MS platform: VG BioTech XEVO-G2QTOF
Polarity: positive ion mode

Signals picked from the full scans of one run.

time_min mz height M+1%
11.29 621.283 5.0e2 -
11.29 273.168 3.9e2 -
11.29 382.320 6.4e2 -
11.29 182.191 5.2e2 -
11.29 510.440 3.9e2 -
11.30 270.281 3.4e2 -
11.30 190.958 4.5e2 -
11.31 251.188 6.1e2 -
11.31 621.275 3.7e2 -
11.31 151.097 3.7e2 -
11.32 170.094 4.2e2 -
11.32 207.163 7.4e2 -
11.32 251.184 7.4e2 23
11.33 251.188 7.4e2 -
11.33 158.099 3.5e2 -
11.33 510.436 4.0e2 -
11.33 466.417 3.7e2 -
11.33 187.127 3.6e2 -
11.34 273.168 6.0e2 -
11.35 615.398 3.8e2 -
11.35 593.273 4.7e2 26
11.35 600.406 4.5e2 -
11.35 88.075 3.6e2 -
11.36 600.418 4.8e2 -
11.36 479.280 4.6e2 -
11.36 190.957 5.0e2 -
11.36 381.245 4.5e2 -
11.36 170.097 4.3e2 20
11.37 251.185 6.5e2 -
11.37 382.311 4.4e2 -
11.37 245.116 4.1e2 -
11.37 422.388 4.1e2 -
11.37 252.218 4.0e2 -
11.38 382.320 7.5e2 -
11.38 103.133 4.7e2 -
11.38 252.222 3.4e2 -
11.38 170.093 3.8e2 -
11.38 484.416 3.7e2 -
11.38 174.130 3.6e2 -
11.39 207.161 4.9e2 -
11.39 480.417 3.8e2 -
11.39 422.302 7.1e2 -
11.39 466.408 5.5e2 -
11.39 436.403 5.0e2 34
11.39 174.128 4.6e2 -
11.40 340.349 4.4e2 -
11.40 480.422 5.0e2 -
11.40 484.412 4.5e2 41
11.40 182.193 3.4e2 -
11.40 251.189 6.3e2 -
11.40 422.390 3.4e2 -
11.40 207.159 6.8e2 -
11.40 252.216 4.8e2 -
11.40 598.493 3.7e2 -
11.41 510.441 3.6e2 -
11.41 279.097 4.6e2 -
11.41 130.159 4.1e2 -
11.41 182.190 4.1e2 -
11.41 406.329 7.3e2 33
11.41 149.026 3.7e2 -
11.42 229.142 6.3e2 -
11.42 466.417 3.4e2 -
11.42 429.403 6.6e2 -
11.42 170.096 6.8e2 -
11.45 251.187 8.0e2 -
11.45 510.434 4.2e2 40
11.45 187.128 4.2e2 -
11.45 382.320 5.7e2 -
11.45 158.098 3.7e2 -
11.45 615.411 3.6e2 50
11.46 600.409 4.1e2 -
11.46 245.113 4.3e2 -
11.46 170.099 4.0e2 -
11.46 158.096 3.9e2 -
11.47 406.332 4.0e2 -
11.47 182.193 4.9e2 -
11.47 382.315 4.7e2 -
11.48 279.094 8.6e2 -
11.49 207.159 8.0e2 -
11.49 171.150 7.0e2 -
11.49 245.118 5.1e2 -
11.49 406.328 4.2e2 -
11.50 252.217 4.5e2 -
11.50 279.097 8.7e2 -
11.51 382.314 5.5e2 -
11.51 245.120 3.6e2 -
11.51 130.159 4.3e2 -
11.52 610.310 4.9e2 -
11.52 279.090 4.5e2 -
11.52 610.296 6.3e2 -
11.52 252.220 4.4e2 -
11.52 645.249 8.7e2 56
11.52 1212.574 4.9e2 -
11.52 623.285 4.4e2 -
11.53 629.274 5.5e2 -
11.53 622.274 5.0e2 -
11.53 621.279 4.8e2 -
11.53 639.283 4.6e2 44
11.53 382.319 5.9e2 -
11.53 1215.560 3.4e2 -
11.53 102.094 5.6e2 -
11.53 656.287 4.1e2 -
11.53 130.161 5.3e2 -
11.53 114.092 3.7e2 -
11.54 651.287 5.4e2 -
11.54 170.097 4.1e2 -
11.54 645.253 7.2e2 -
11.54 245.119 4.3e2 -
11.54 609.260 4.7e2 -
11.55 245.112 4.3e2 -
11.55 147.929 3.5e2 -
11.55 567.418 4.1e2 -
11.55 139.124 3.4e2 -
11.55 88.077 4.2e2 -
11.55 182.191 3.8e2 -
11.55 158.098 3.5e2 -
11.55 279.095 8.0e2 -
11.55 655.282 3.8e2 -
11.56 85.078 6.6e2 -
11.56 114.093 3.8e2 -
11.56 252.218 4.4e2 -
11.56 251.190 7.4e2 -
11.57 103.132 4.1e2 -
11.57 174.130 4.9e2 -
11.57 252.219 4.3e2 -
11.58 187.129 3.7e2 -
11.58 215.128 3.4e2 -
11.59 174.130 5.6e2 -
11.59 338.343 7.1e2 -
11.59 188.960 5.4e2 -
11.60 311.317 5.0e2 -
11.60 103.132 4.9e2 -
11.60 245.120 4.4e2 -
11.61 245.116 4.4e2 -
11.61 85.077 6.4e2 -
11.61 215.127 4.0e2 -
11.62 190.958 5.2e2 -
11.62 130.158 3.5e2 -
11.62 149.023 3.5e2 -
11.62 170.097 4.1e2 -
11.63 251.186 7.4e2 -
11.63 149.932 5.4e2 -
11.63 139.124 3.6e2 -
11.63 215.126 5.3e2 -
11.63 182.191 4.8e2 -
11.64 188.957 4.9e2 -
11.64 252.219 6.2e2 -
11.64 251.188 6.7e2 -
11.65 130.161 3.6e2 15
11.65 338.343 5.3e2 -
11.67 607.282 6.3e2 -
11.67 414.267 3.9e2 -
11.67 171.150 5.2e2 -
11.67 150.028 4.3e2 -
11.68 279.091 6.7e2 -
11.69 606.286 5.0e2 -
11.69 182.190 4.7e2 -
11.69 437.348 4.1e2 -
11.69 71.086 3.4e2 -
11.70 414.262 3.4e2 -
11.70 382.316 4.6e2 -
11.70 158.096 3.9e2 -
11.71 207.160 7.2e2 -
11.71 252.216 3.7e2 -
11.71 215.127 3.6e2 -
11.71 187.127 3.5e2 -
11.72 245.114 6.0e2 -
11.72 289.140 3.8e2 -
11.72 129.055 5.1e2 -
11.72 338.337 4.6e2 -
11.72 151.097 3.4e2 -
11.72 409.275 5.2e2 -
11.72 103.132 4.4e2 -
11.72 129.057 3.8e2 -
11.72 436.349 3.6e2 -
11.73 245.118 5.3e2 -
11.73 429.238 5.5e2 -
11.74 171.150 6.5e2 -
11.74 88.075 4.1e2 -
11.74 167.038 3.9e2 -
11.74 413.265 4.8e2 -
11.74 338.345 5.9e2 -
11.75 130.160 3.8e2 -
11.75 102.092 5.6e2 -
11.75 207.160 6.8e2 -
11.75 88.077 4.3e2 -
11.76 245.114 5.7e2 -
11.76 215.123 3.5e2 -
11.76 85.077 5.2e2 -
11.76 146.981 6.2e2 -
11.76 182.192 5.5e2 -
11.76 338.340 5.3e2 -
11.76 103.133 4.8e2 -
11.76 139.124 4.0e2 -
11.77 787.454 3.5e2 -
11.77 793.565 5.0e2 -
11.77 786.463 6.5e2 -
11.78 766.510 4.3e2 -
11.78 770.491 4.2e2 -
11.78 252.213 3.6e2 -
